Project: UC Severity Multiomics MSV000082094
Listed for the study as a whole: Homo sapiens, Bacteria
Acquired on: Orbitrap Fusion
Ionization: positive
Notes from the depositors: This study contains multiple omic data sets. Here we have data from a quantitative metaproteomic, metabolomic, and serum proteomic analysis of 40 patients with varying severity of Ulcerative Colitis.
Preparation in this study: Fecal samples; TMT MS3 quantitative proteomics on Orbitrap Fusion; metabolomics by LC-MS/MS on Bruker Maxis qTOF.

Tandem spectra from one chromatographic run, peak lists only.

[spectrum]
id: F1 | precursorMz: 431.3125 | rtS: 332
289.1380 : 11%
235.0980 : 27%
234.0896 : 3%
208.0948 : 4%
208.0742 : 6%
207.0917 : 100%
206.0849 : 18%
205.0739 : 5%
196.0751 : 3%
192.0685 : 10%
190.0647 : 17%
180.0812 : 33%
178.0772 : 10%
153.0723 : 6%

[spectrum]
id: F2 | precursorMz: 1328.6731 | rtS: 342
909.4072 : 1%
894.4450 : 1%
893.4383 : 1%
460.2205 : 3%
459.2178 : 27%
458.2147 : 100%
438.2390 : 3%
437.2357 : 10%
436.2330 : 20%
418.2226 : 2%
408.2250 : 2%
306.1701 : 1%
235.0968 : 1%

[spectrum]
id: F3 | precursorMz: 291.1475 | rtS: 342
210.0920 : 22%
208.0753 : 52%
194.0939 : 18%
193.0862 : 25%
192.0789 : 20%
191.0712 : 17%
190.0646 : 26%
181.0828 : 19%
181.0645 : 14%
180.0802 : 100%
179.0723 : 13%
165.0677 : 49%
153.0668 : 22%
152.0606 : 32%

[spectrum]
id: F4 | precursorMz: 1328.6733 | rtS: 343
910.4099 : 1%
909.4070 : 2%
893.4456 : 2%
460.2209 : 3%
459.2174 : 26%
458.2142 : 100%
438.2385 : 3%
437.2360 : 11%
436.2325 : 22%
419.2228 : 1%
418.2213 : 2%
408.2262 : 2%
235.0973 : 1%

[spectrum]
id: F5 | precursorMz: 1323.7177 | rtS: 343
909.4076 : 2%
459.2171 : 2%
458.2143 : 30%
438.2388 : 4%
437.2353 : 26%
436.2321 : 100%
419.2240 : 2%
418.2226 : 7%
409.2311 : 2%
408.2257 : 7%
362.2212 : 2%
306.1693 : 4%
291.1492 : 2%
235.0968 : 2%

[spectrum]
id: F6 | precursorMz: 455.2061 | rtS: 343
430.2071 : 12%
352.1760 : 7%
328.1516 : 21%
307.1725 : 8%
306.1699 : 26%
300.1454 : 48%
292.1516 : 15%
291.1481 : 62%
236.0995 : 18%
235.0967 : 84%
208.0946 : 13%
207.0912 : 100%
190.0637 : 7%
179.0849 : 8%

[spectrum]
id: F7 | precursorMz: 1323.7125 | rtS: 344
909.4117 : 3%
459.2168 : 3%
458.2146 : 41%
438.2393 : 3%
437.2352 : 26%
436.2326 : 100%
419.2264 : 2%
418.2224 : 8%
409.2290 : 2%
408.2260 : 8%
362.2223 : 2%
306.1698 : 3%
291.1472 : 2%
235.0965 : 2%

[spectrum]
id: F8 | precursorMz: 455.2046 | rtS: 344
430.2046 : 12%
352.1741 : 9%
328.1499 : 22%
307.1723 : 8%
306.1685 : 25%
300.1450 : 43%
292.1509 : 17%
291.1473 : 51%
285.1343 : 7%
236.0977 : 14%
235.0954 : 73%
208.0940 : 16%
207.0905 : 100%
179.0838 : 9%

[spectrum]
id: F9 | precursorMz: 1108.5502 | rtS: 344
911.4146 : 4%
910.4099 : 12%
909.4014 : 28%
673.3102 : 6%
672.8286 : 4%
438.2326 : 8%
437.2298 : 25%
436.2296 : 100%
418.2151 : 12%
409.2253 : 5%
408.2242 : 12%
352.1679 : 3%
306.1647 : 4%
291.1451 : 7%

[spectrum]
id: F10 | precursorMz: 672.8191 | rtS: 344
510.1977 : 10%
492.1930 : 22%
436.2387 : 12%
419.2182 : 9%
418.2195 : 28%
408.2296 : 11%
362.2200 : 24%
352.1796 : 11%
306.1671 : 55%
292.1521 : 13%
291.1477 : 58%
236.0969 : 15%
235.0956 : 100%
207.0916 : 36%

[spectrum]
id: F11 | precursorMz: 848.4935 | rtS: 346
460.2268 : 5%
459.2209 : 31%
458.2176 : 100%
432.2129 : 1%
431.2126 : 1%
430.2094 : 11%
415.3472 : 2%
415.1860 : 1%
328.1499 : 4%
300.1448 : 7%
291.1534 : 1%
289.1606 : 1%
235.0980 : 3%
207.0913 : 2%

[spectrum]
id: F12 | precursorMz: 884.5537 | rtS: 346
458.2150 : 26%
437.2385 : 21%
436.2343 : 72%
418.2224 : 64%
408.2257 : 52%
362.2208 : 31%
352.1761 : 40%
307.1737 : 18%
306.1705 : 52%
292.1448 : 18%
291.1498 : 100%
236.1051 : 17%
235.0962 : 99%
207.0900 : 24%

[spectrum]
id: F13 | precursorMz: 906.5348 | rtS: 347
474.1812 : 11%
471.2320 : 3%
460.2244 : 5%
459.2140 : 26%
458.2111 : 100%
436.2273 : 3%
431.2118 : 3%
430.2098 : 3%
418.2322 : 3%
362.2141 : 3%
300.1440 : 8%
291.1405 : 4%
235.0970 : 9%
207.0942 : 3%

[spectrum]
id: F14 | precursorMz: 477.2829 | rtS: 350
475.2713 : 3%
347.2415 : 5%
277.1483 : 19%
276.1467 : 100%
266.1535 : 11%
228.1171 : 3%
217.1534 : 3%
208.1128 : 3%
201.1641 : 3%
191.0965 : 4%
177.1649 : 3%
137.0871 : 3%
135.1148 : 4%
130.0715 : 3%

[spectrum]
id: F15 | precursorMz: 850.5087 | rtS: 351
515.1964 : 4%
459.2180 : 39%
458.2158 : 100%
431.2259 : 6%
430.2118 : 16%
328.1495 : 5%
301.1424 : 5%
300.1417 : 17%
273.2215 : 4%
220.0356 : 5%
192.1311 : 5%
153.0934 : 5%
129.0735 : 4%
128.0747 : 5%

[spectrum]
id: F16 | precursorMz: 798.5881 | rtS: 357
413.2659 : 9%
409.3091 : 1%
408.3101 : 5%
393.2877 : 3%
392.2857 : 24%
391.2834 : 100%
375.2782 : 2%
374.2757 : 12%
373.2721 : 50%
356.2669 : 4%
355.2621 : 15%
337.2516 : 3%
310.2600 : 1%
309.2565 : 5%

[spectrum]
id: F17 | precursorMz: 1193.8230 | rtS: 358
806.5275 : 2%
805.5547 : 10%
804.5353 : 27%
803.5363 : 61%
454.2982 : 4%
439.2086 : 2%
431.2622 : 2%
415.2671 : 2%
414.2655 : 25%
413.2626 : 100%
391.2780 : 3%
325.1103 : 2%
205.0996 : 2%
155.0683 : 3%

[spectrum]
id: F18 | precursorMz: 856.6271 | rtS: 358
471.3010 : 17%
467.3504 : 36%
466.3491 : 100%
449.3238 : 22%
432.3169 : 21%
431.3111 : 88%
415.3100 : 17%
413.3022 : 35%
396.2999 : 17%
395.2911 : 93%
392.2822 : 15%
391.2796 : 57%
377.2756 : 15%
373.2682 : 34%

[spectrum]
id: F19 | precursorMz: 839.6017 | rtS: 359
447.2709 : 7%
431.3075 : 7%
413.3011 : 15%
395.2960 : 23%
392.2841 : 23%
391.2777 : 58%
374.2722 : 30%
373.2705 : 100%
357.2815 : 7%
355.2618 : 43%
337.2487 : 7%
310.2606 : 12%
309.2537 : 26%
141.0495 : 6%

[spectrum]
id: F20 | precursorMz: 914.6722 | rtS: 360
526.3190 : 11%
471.3037 : 21%
468.3621 : 5%
467.3565 : 42%
466.3498 : 100%
449.3188 : 8%
432.3163 : 17%
431.3118 : 46%
415.3190 : 5%
414.2999 : 6%
413.3006 : 20%
396.2918 : 18%
395.2916 : 54%
377.2763 : 5%

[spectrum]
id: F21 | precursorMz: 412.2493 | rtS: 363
412.2493 : 100%
385.1717 : 11%
275.1117 : 14%
214.1590 : 10%
179.1062 : 11%
172.1209 : 12%
156.0933 : 10%
155.0666 : 11%
154.0501 : 10%
149.0138 : 13%
144.0898 : 13%
119.0856 : 20%
115.0763 : 11%
107.0886 : 12%

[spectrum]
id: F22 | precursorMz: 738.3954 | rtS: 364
437.1820 : 3%
304.1720 : 14%
303.1674 : 60%
301.1469 : 2%
283.0172 : 2%
253.1880 : 2%
237.0510 : 2%
181.1028 : 12%
180.1000 : 100%
165.0918 : 2%
155.0700 : 3%
145.0257 : 2%
124.0741 : 4%
123.0423 : 2%

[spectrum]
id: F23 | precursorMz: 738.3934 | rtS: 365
437.1931 : 3%
411.2383 : 2%
338.1117 : 2%
327.1434 : 2%
304.1741 : 10%
303.1689 : 37%
253.2044 : 3%
244.1351 : 2%
223.0971 : 2%
191.1035 : 2%
181.1026 : 12%
181.0767 : 2%
180.1010 : 100%
97.0280 : 2%

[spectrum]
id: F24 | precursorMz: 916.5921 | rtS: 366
528.3427 : 7%
526.3273 : 7%
511.3188 : 21%
510.3192 : 56%
503.2231 : 7%
493.3155 : 38%
492.3115 : 100%
458.2328 : 6%
438.1859 : 6%
437.1845 : 10%
340.2653 : 6%
339.2708 : 7%
183.1491 : 5%
181.0881 : 8%

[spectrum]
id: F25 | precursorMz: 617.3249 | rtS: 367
300.1899 : 8%
271.2077 : 7%
258.1815 : 8%
241.1754 : 14%
240.1726 : 100%
213.1630 : 8%
195.1146 : 12%
175.1228 : 7%
170.0948 : 7%
161.1263 : 5%
158.1057 : 13%
157.0943 : 9%
133.1033 : 5%
129.0714 : 14%

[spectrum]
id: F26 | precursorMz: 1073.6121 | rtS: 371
1073.6036 : 2%
550.3094 : 9%
549.3019 : 31%
548.2994 : 100%
547.3693 : 1%
543.3480 : 2%
529.3182 : 1%
528.3225 : 3%
527.3201 : 8%
526.3173 : 18%
510.3176 : 1%

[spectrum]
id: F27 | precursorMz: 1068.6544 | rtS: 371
549.3054 : 2%
548.2972 : 44%
544.3445 : 4%
543.3450 : 4%
528.3238 : 11%
527.3192 : 28%
526.3167 : 100%
525.3065 : 1%
511.3239 : 2%
510.3223 : 2%
492.3206 : 1%
373.2733 : 4%
205.1075 : 1%
111.0763 : 1%

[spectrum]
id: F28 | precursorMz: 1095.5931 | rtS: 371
572.3107 : 4%
571.2804 : 48%
570.2766 : 100%
569.2194 : 4%
548.2878 : 10%
527.3258 : 4%
526.3157 : 9%
306.0893 : 4%
249.1281 : 4%
205.1033 : 4%
199.0943 : 4%
173.0735 : 4%
155.0673 : 6%
141.0539 : 5%

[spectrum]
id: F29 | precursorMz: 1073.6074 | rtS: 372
1073.6035 : 3%
550.2999 : 7%
549.2972 : 34%
548.2953 : 100%
528.3250 : 3%
527.3173 : 8%
526.3127 : 16%

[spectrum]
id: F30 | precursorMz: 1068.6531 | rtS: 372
615.2363 : 1%
570.2856 : 2%
549.2977 : 4%
548.2935 : 35%
547.3469 : 2%
546.3556 : 1%
543.3352 : 5%
528.3183 : 8%
527.3215 : 34%
526.3139 : 100%
510.3230 : 2%
373.2671 : 3%
157.0854 : 2%
155.0706 : 1%
